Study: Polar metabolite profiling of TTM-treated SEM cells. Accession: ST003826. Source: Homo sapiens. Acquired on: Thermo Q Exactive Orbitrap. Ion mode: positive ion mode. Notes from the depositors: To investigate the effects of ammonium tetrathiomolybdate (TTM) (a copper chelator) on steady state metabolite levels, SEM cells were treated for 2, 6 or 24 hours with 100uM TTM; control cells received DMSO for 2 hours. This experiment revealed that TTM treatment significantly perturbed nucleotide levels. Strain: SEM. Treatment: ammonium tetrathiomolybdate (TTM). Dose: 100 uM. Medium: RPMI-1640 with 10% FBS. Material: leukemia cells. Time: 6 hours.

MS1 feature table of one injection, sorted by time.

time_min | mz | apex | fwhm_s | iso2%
18.56 | 435.856 | 5.3e5 | 8 | -
18.56 | 499.830 | 5.1e5 | 17 | -
18.56 | 408.870 | 5.0e5 | 23 | -
18.56 | 937.778 | 5.0e5 | 11 | -
18.56 | 104.009 | 4.7e5 | 23 | -
18.56 | 236.934 | 3.9e5 | 14 | -
18.56 | 315.937 | 3.7e5 | 11 | -
18.56 | 793.768 | 3.5e5 | 18 | -
18.56 | 331.210 | 3.1e5 | 50 | -
18.56 | 356.914 | 2.9e5 | 17 | -
18.56 | 169.980 | 2.9e5 | 22 | -
18.56 | 259.152 | 2.7e5 | 30 | -
18.56 | 845.278 | 2.4e5 | 15 | -
18.56 | 249.966 | 2.3e5 | 15 | -
18.56 | 823.298 | 1.9e5 | 20 | -
18.56 | 677.313 | 1.9e5 | 14 | -
18.56 | 75.201 | 1.8e5 | 16 | -
18.56 | 70.753 | 1.7e5 | 15 | -
18.56 | 678.786 | 1.7e5 | 21 | -
18.56 | 613.340 | 1.3e5 | 9 | -
18.56 | 91.421 | 9.3e4 | 10 | -
18.58 | 749.803 | 9.6e5 | 17 | -
18.58 | 687.804 | 9.3e5 | 11 | -
18.58 | 541.821 | 9.2e5 | 15 | -
18.58 | 833.787 | 8.3e5 | 17 | -
18.58 | 853.795 | 7.9e5 | 15 | -
18.58 | 612.839 | 7.7e5 | 16 | -
18.58 | 727.822 | 7.6e5 | 20 | -
18.58 | 603.822 | 7.0e5 | 18 | -
18.58 | 605.794 | 6.8e5 | 17 | -
18.58 | 855.768 | 4.1e5 | 17 | -
18.58 | 615.815 | 4.1e5 | 17 | -
18.58 | 740.786 | 3.8e5 | 20 | -
18.58 | 739.315 | 3.4e5 | 16 | -
18.58 | 162.009 | 2.9e5 | 59 | -
18.58 | 250.949 | 2.7e5 | 20 | -
18.58 | 721.779 | 2.5e5 | 21 | -
18.58 | 317.916 | 2.4e5 | 21 | -
18.58 | 252.026 | 1.9e5 | 14 | -
18.58 | 73.196 | 1.8e5 | 18 | -
18.58 | 876.279 | 1.8e5 | 16 | -
18.58 | 112.087 | 1.8e5 | 21 | -
18.58 | 75.200 | 1.7e5 | 15 | -
18.58 | 834.288 | 1.7e5 | 20 | -
18.58 | 79.646 | 1.3e5 | 11 | -
18.60 | 643.840 | 8.7e5 | 13 | -
18.60 | 448.851 | 8.4e5 | 22 | -
18.60 | 645.812 | 7.3e5 | 13 | -
18.60 | 886.768 | 6.1e5 | 14 | -
18.60 | 667.794 | 5.1e5 | 22 | -
18.60 | 758.821 | 5.0e5 | 11 | -
18.60 | 824.768 | 4.5e5 | 13 | -
18.60 | 637.797 | 4.4e5 | 18 | -
18.60 | 773.758 | 3.9e5 | 14 | -
18.60 | 751.776 | 3.7e5 | 16 | -
18.60 | 194.115 | 3.6e5 | 14 | -
18.60 | 593.808 | 3.5e5 | 20 | -
18.60 | 477.847 | 3.4e5 | 8 | -
18.60 | 948.768 | 3.0e5 | 25 | -
18.60 | 527.888 | 2.9e5 | 20 | -
18.60 | 413.267 | 2.3e5 | 28 | -
18.60 | 559.857 | 2.2e5 | 17 | -
18.60 | 939.750 | 1.9e5 | 26 | -
18.60 | 73.197 | 1.7e5 | 17 | -
18.60 | 74.098 | 1.6e5 | 11 | -
18.62 | 425.869 | 7.3e5 | 21 | -
18.62 | 583.811 | 4.9e5 | 11 | -
18.62 | 655.834 | 4.4e5 | 22 | -
18.62 | 601.849 | 4.4e5 | 15 | -
18.62 | 128.944 | 4.1e5 | 26 | -
18.62 | 157.084 | 3.4e5 | 18 | -
18.62 | 160.181 | 2.9e5 | 126 | -
18.62 | 497.857 | 2.7e5 | 16 | -
18.62 | 660.780 | 2.2e5 | 13 | -
18.62 | 466.858 | 1.9e5 | 9 | -
18.62 | 765.742 | 1.8e5 | 18 | -
18.62 | 926.786 | 1.5e5 | 14 | -
18.62 | 448.865 | 1.5e5 | 9 | -
18.64 | 319.904 | 7.1e5 | 18 | -
18.64 | 539.848 | 5.7e5 | 18 | -
18.64 | 89.108 | 3.7e5 | 181 | -
18.64 | 106.972 | 3.5e5 | 18 | -
18.64 | 510.852 | 2.8e5 | 22 | -
18.64 | 129.139 | 2.7e5 | 117 | -
18.64 | 128.915 | 2.7e5 | 18 | -
18.64 | 970.749 | 2.6e5 | 9 | -
18.64 | 862.813 | 2.6e5 | 25 | -
18.64 | 84.964 | 2.5e5 | 15 | -
18.64 | 256.059 | 2.4e5 | 15 | -
18.64 | 708.314 | 2.3e5 | 15 | -
18.64 | 292.909 | 2.1e5 | 30 | -
18.64 | 876.780 | 2.1e5 | 6 | -
18.64 | 109.101 | 2.0e5 | 15 | -
18.64 | 210.943 | 1.7e5 | 16 | -
18.64 | 128.978 | 1.5e5 | 18 | -
18.64 | 91.727 | 1.2e5 | 22 | -
18.66 | 128.963 | 5.7e5 | 11 | -
18.66 | 128.941 | 2.9e5 | 24 | -
18.66 | 128.968 | 2.6e5 | 11 | -
18.66 | 442.902 | 2.1e5 | 18 | -
18.66 | 297.922 | 2.1e5 | 26 | -
18.66 | 156.139 | 1.7e5 | 83 | -
18.66 | 473.266 | 1.4e5 | 21 | -
18.66 | 127.264 | 1.4e5 | 28 | -
18.66 | 128.795 | 1.1e5 | 10 | -
18.68 | 168.939 | 3.6e5 | 16 | -
18.68 | 215.126 | 3.3e5 | 40 | -
18.68 | 186.945 | 1.7e5 | 24 | -
18.68 | 317.194 | 1.7e5 | 8 | -
18.68 | 123.056 | 1.6e5 | 10 | -
18.68 | 421.871 | 1.4e5 | 23 | -
18.68 | 315.178 | 1.3e5 | 29 | -
18.68 | 635.322 | 1.2e5 | 7 | -
18.68 | 827.743 | 1.1e5 | 7 | -
18.70 | 762.767 | 2.9e5 | 17 | -
18.70 | 168.940 | 1.8e5 | 10 | -
18.70 | 184.061 | 1.8e5 | 82 | -
18.70 | 319.896 | 1.3e5 | 12 | -
18.70 | 70.754 | 1.2e5 | 7 | -
18.72 | 253.924 | 1.3e5 | 6 | -
18.72 | 728.825 | 1.1e5 | 6 | -
18.74 | 296.052 | 1.6e5 | 7 | -
18.74 | 81.045 | 1.2e5 | 78 | -
18.76 | 128.965 | 3.4e5 | 30 | -
18.76 | 572.822 | 1.7e5 | 8 | -
18.76 | 229.141 | 1.3e5 | 7 | -
18.77 | 175.119 | 1.5e5 | 17 | -
18.77 | 199.170 | 1.5e5 | 77 | -
18.77 | 249.966 | 1.3e5 | 9 | -
18.79 | 180.964 | 2.6e5 | 44 | -
18.79 | 120.973 | 9.6e4 | 15 | -
18.79 | 86.060 | 9.3e4 | 8 | -
18.81 | 72.081 | 4.0e5 | 255 | -
18.81 | 286.929 | 1.2e5 | 12 | -
18.81 | 198.150 | 1.2e5 | 74 | -
18.83 | 399.251 | 1.8e5 | 8 | -
18.83 | 230.140 | 1.2e5 | 76 | -
18.83 | 202.922 | 1.2e5 | 28 | -
18.85 | 130.159 | 1.8e5 | 87 | -
18.85 | 815.750 | 1.1e5 | 6 | -
18.85 | 142.050 | 9.0e4 | 74 | -
18.87 | 150.128 | 1.1e5 | 74 | -
18.87 | 84.911 | 1.1e5 | 17 | -
18.89 | 674.749 | 2.1e5 | 13 | -
18.89 | 830.783 | 1.3e5 | 7 | -
18.89 | 799.782 | 1.1e5 | 8 | -
18.89 | 746.801 | 1.0e5 | 8 | -
18.89 | 154.123 | 1.0e5 | 10 | -
18.91 | 714.769 | 1.8e5 | 12 | -
18.91 | 237.197 | 1.6e5 | 79 | -
18.91 | 798.752 | 1.4e5 | 10 | -
18.91 | 732.805 | 1.3e5 | 10 | -
18.91 | 123.056 | 1.3e5 | 74 | -
18.91 | 780.714 | 1.3e5 | 14 | -
18.91 | 768.781 | 9.8e4 | 6 | -
18.91 | 116.071 | 9.2e4 | 74 | -
18.93 | 502.814 | 6.8e5 | 13 | -
18.93 | 524.823 | 2.9e5 | 14 | -
18.93 | 179.036 | 2.8e5 | 79 | -
18.93 | 608.805 | 2.7e5 | 12 | -
18.93 | 692.787 | 2.7e5 | 12 | -
18.93 | 630.786 | 2.4e5 | 13 | -
18.93 | 181.034 | 1.5e5 | 75 | -
18.93 | 838.768 | 1.1e5 | 12 | -
18.93 | 139.051 | 1.0e5 | 73 | -
18.95 | 568.786 | 6.2e5 | 13 | -
18.95 | 608.778 | 2.5e5 | 13 | -
18.95 | 330.877 | 2.5e5 | 17 | -
18.95 | 652.769 | 2.1e5 | 14 | -
18.95 | 564.841 | 2.1e5 | 15 | -
18.95 | 586.822 | 2.1e5 | 14 | -
18.95 | 436.842 | 1.8e5 | 12 | -
18.95 | 136.022 | 1.7e5 | 85 | -
18.95 | 754.786 | 1.3e5 | 12 | -
18.95 | 736.751 | 1.2e5 | 13 | -
18.95 | 776.768 | 9.7e4 | 10 | -
18.97 | 418.858 | 6.0e5 | 16 | -
18.97 | 440.840 | 4.6e5 | 16 | -
18.97 | 546.805 | 3.0e5 | 14 | -
18.97 | 670.805 | 2.4e5 | 12 | -
18.97 | 144.921 | 2.1e5 | 18 | -
18.97 | 648.823 | 1.6e5 | 14 | -
18.97 | 820.735 | 1.1e5 | 13 | -
18.97 | 816.788 | 1.0e5 | 10 | -
18.97 | 900.770 | 9.6e4 | 7 | -
18.99 | 334.875 | 9.6e5 | 19 | -
18.99 | 268.903 | 3.9e5 | 19 | -
18.99 | 502.840 | 3.3e5 | 14 | -
18.99 | 480.858 | 2.5e5 | 17 | -
18.99 | 144.933 | 2.0e5 | 22 | -
18.99 | 542.859 | 1.8e5 | 16 | -
18.99 | 280.137 | 1.3e5 | 68 | -
18.99 | 374.868 | 9.3e4 | 19 | -
19.01 | 224.913 | 7.4e5 | 22 | -
19.01 | 584.760 | 4.4e5 | 12 | -
19.01 | 518.789 | 3.7e5 | 18 | -
19.01 | 708.761 | 2.2e5 | 8 | -
19.01 | 686.778 | 2.0e5 | 11 | -
19.01 | 562.778 | 2.0e5 | 11 | -
19.01 | 396.875 | 1.8e5 | 18 | -
